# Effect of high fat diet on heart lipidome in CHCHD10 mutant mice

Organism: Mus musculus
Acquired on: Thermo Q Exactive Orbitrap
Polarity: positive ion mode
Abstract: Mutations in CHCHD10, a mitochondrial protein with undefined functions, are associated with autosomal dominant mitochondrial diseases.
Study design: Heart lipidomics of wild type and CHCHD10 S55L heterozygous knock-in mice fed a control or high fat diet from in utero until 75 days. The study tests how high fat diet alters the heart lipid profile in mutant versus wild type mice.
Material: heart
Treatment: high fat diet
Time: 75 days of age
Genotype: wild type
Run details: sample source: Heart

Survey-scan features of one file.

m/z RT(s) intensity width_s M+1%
647.6303 1246 3.9e5 14 -
819.6938 1248 4.3e6 9 54
588.5572 1248 3.5e6 9 45
642.5450 1248 2.4e6 10 58
385.2732 1248 1.9e6 9 30
646.5488 1248 1.4e6 14 -
802.6775 1248 1.3e6 9 45
668.5611 1248 9.6e5 10 50
770.6441 1248 9.2e5 13 52
626.5130 1249 6.0e6 12 -
604.5776 1249 5.5e6 9 -
1198.0872 1249 1.1e6 10 -
345.3266 1249 8.4e5 9 -
752.5941 1249 5.1e5 12 -
648.5540 1249 4.3e5 7 -
846.6205 1250 1.8e6 13 51
569.5402 1250 1.8e6 9 -
810.1507 1250 1.2e6 12 -
706.5691 1250 1.1e6 16 -
871.6208 1250 5.1e5 8 -
613.5509 1250 4.3e5 7 -
886.5872 1250 4.2e5 12 -
552.6077 1251 3.7e6 13 48
839.6964 1251 1.9e6 10 56
806.6407 1251 3.6e5 8 -
868.6773 1252 5.1e6 12 59
783.6093 1252 4.9e6 12 27
627.5140 1252 2.0e6 13 25
877.6396 1252 1.3e6 13 -
609.5336 1252 1.2e6 13 -
787.5489 1252 9.9e5 8 -
598.5412 1252 7.6e5 11 43
1182.7920 1252 6.4e5 13 71
1199.0939 1252 5.9e5 11 -
845.7209 1252 5.9e5 9 -
674.5722 1252 5.2e5 8 -
1166.7692 1252 5.0e5 16 -
587.5497 1252 4.4e5 7 -
918.7579 1252 3.9e5 6 -
647.5014 1252 3.6e5 9 -
732.5881 1253 4.6e6 12 51
754.5730 1253 9.0e5 13 53
603.4944 1253 3.1e5 12 -
818.6079 1253 3.0e5 9 -
894.6274 1255 1.4e6 13 54
996.7342 1255 7.6e5 9 -
1188.7511 1255 3.9e5 13 -
864.6457 1256 1.3e6 26 52
878.6378 1256 5.9e5 9 -
762.6374 1256 4.0e5 12 -
568.5663 1257 2.9e6 9 39
800.5530 1257 5.6e5 11 62
590.5478 1257 5.4e5 6 -
1165.7639 1257 5.2e5 15 -
616.4994 1257 5.2e5 21 -
800.6720 1257 4.9e5 8 -
1174.7732 1257 3.4e5 19 -
603.5291 1258 6.3e5 19 -
996.3099 1258 4.5e5 11 79
920.6417 1258 3.2e5 19 -
712.5861 1259 4.5e6 9 57
733.5170 1259 5.9e5 9 50
717.5420 1260 1.8e6 9 47
832.6210 1260 6.1e5 11 -
813.6197 1260 5.9e5 23 -
665.4899 1260 5.3e5 18 51
742.6174 1260 4.5e5 12 -
752.5952 1260 4.4e5 11 -
728.6193 1260 3.9e5 7 -
635.5426 1260 3.1e5 14 -
707.5004 1262 5.4e6 9 47
627.5353 1262 4.0e6 9 50
644.5609 1262 2.9e6 15 37
669.5449 1262 2.2e6 9 50
341.3047 1262 1.9e6 9 25
649.5163 1262 1.9e6 14 56
670.5765 1262 8.6e5 11 -
902.6986 1262 6.0e5 8 54
675.5321 1262 5.4e5 9 -
624.6014 1262 3.6e5 6 -
632.5283 1262 3.1e5 32 -
683.5009 1263 3.0e6 11 37
796.5825 1263 2.8e6 11 50
828.6481 1263 2.6e6 17 48
624.5558 1263 2.6e6 12 40
645.5444 1263 2.0e6 11 50
800.6163 1263 1.6e6 11 52
653.5503 1263 1.4e6 9 49
389.3047 1263 9.3e5 8 25
850.6313 1263 8.3e5 8 -
878.6990 1263 7.3e5 11 -
756.6340 1263 6.5e5 14 48
909.7095 1263 5.9e5 11 59
818.5652 1263 5.5e5 12 50
665.5840 1263 5.4e5 11 -
1173.7686 1263 4.5e5 20 -
681.6867 1263 4.3e5 7 40
822.5980 1263 4.3e5 12 43
894.6934 1263 3.6e5 17 -
311.2367 1263 3.0e5 9 -
709.5167 1264 4.9e6 11 54
602.5477 1264 4.2e6 9 35
758.6047 1264 3.9e6 9 42
671.5596 1264 3.4e6 8 46
650.5715 1264 2.5e6 11 52
828.5870 1264 2.1e6 9 50
629.5114 1264 1.3e6 11 -
732.6256 1264 1.2e6 24 53
655.5270 1264 1.1e6 11 38
730.6345 1264 6.8e5 8 44
664.6227 1264 6.4e5 8 39
632.5976 1264 5.2e5 19 -
676.5328 1264 4.4e5 14 -
645.4864 1264 3.2e5 12 -
654.5794 1264 3.2e5 17 -
589.5177 1264 3.0e5 15 -
785.2323 1264 2.9e5 6 -
748.5848 1265 2.8e6 8 49
612.5920 1265 2.1e6 13 46
634.5742 1265 9.5e5 9 35
770.5661 1265 7.7e5 12 45
745.6222 1265 5.4e5 8 41
782.6488 1265 4.5e5 14 66
643.5184 1265 3.7e5 20 -
982.7157 1266 9.8e5 9 57
623.6194 1266 7.8e5 11 -
609.6046 1266 7.7e5 10 -
960.7338 1266 7.5e5 9 56
850.5697 1266 3.5e5 11 -
652.6712 1268 7.3e6 9 44
638.6555 1268 1.6e6 11 47
824.6155 1268 1.4e6 11 -
588.5515 1268 1.2e6 9 18
624.6424 1268 8.0e5 10 54
876.6836 1268 6.8e5 11 51
1130.1247 1268 3.8e5 6 90
610.6273 1268 3.6e5 8 -
282.2790 1268 3.2e5 12 -
856.6777 1268 3.1e5 7 -
837.6800 1269 2.3e6 12 49
1158.7847 1269 6.4e5 10 70
848.6391 1269 3.5e5 8 50
588.5713 1270 4.3e6 10 45
628.5634 1270 2.9e6 10 41
832.6629 1270 2.8e6 10 50
607.5855 1270 2.4e6 10 20
830.6617 1270 1.9e6 17 43
810.6818 1270 1.4e6 8 -
852.6835 1270 1.1e6 13 -
387.2890 1270 8.9e5 10 31
1136.8025 1270 6.0e5 10 66
792.6688 1270 4.8e5 8 48
618.5449 1270 3.8e5 8 -
744.5894 1270 3.3e5 14 -
764.6399 1270 3.2e5 18 53
623.5011 1270 3.1e5 12 44
804.6465 1271 8.4e5 11 51
735.5322 1271 4.8e5 14 -
779.5996 1271 3.2e5 10 -
827.6994 1272 3.1e6 15 53
902.8155 1272 6.8e5 5 -
876.7996 1272 6.1e5 6 70
874.7850 1272 6.1e5 6 -
849.6812 1272 5.5e5 12 54
809.5862 1272 3.2e5 13 -
811.6629 1274 2.3e6 8 50
568.5657 1274 9.1e5 10 -
698.5928 1274 8.0e5 18 48
880.6773 1274 3.2e5 10 64
833.7092 1275 4.7e6 11 57
855.6926 1275 1.0e6 8 42
822.6231 1275 9.9e5 7 -
839.6824 1275 4.3e5 13 -
784.6656 1276 5.3e6 8 51
839.6381 1276 1.7e6 10 58
766.6547 1276 1.4e6 10 64
728.5970 1276 6.1e5 20 56
858.6361 1276 5.4e5 12 73
822.6723 1276 5.3e5 12 -
891.6553 1276 5.1e5 10 -
736.5394 1276 3.8e5 21 -
908.6428 1277 1.4e6 10 49
774.6371 1277 8.7e5 10 47
704.6178 1277 6.1e5 7 53
881.6232 1277 3.3e5 11 48
676.4730 1277 3.1e5 10 -
604.6025 1277 2.9e5 10 -
683.5004 1278 6.7e6 10 44
714.6027 1278 6.3e6 16 47
719.5580 1278 1.8e6 17 62
1160.0026 1278 6.0e5 6 84
844.6430 1278 5.2e5 11 -
676.5866 1278 4.6e5 13 62
785.6236 1278 4.0e5 12 -
754.6546 1278 3.4e5 14 -
1186.0174 1279 2.7e6 8 92
607.4696 1279 2.0e6 8 42
832.6192 1279 1.6e6 10 60
878.6997 1279 1.1e6 12 53
361.2732 1279 1.0e6 10 29
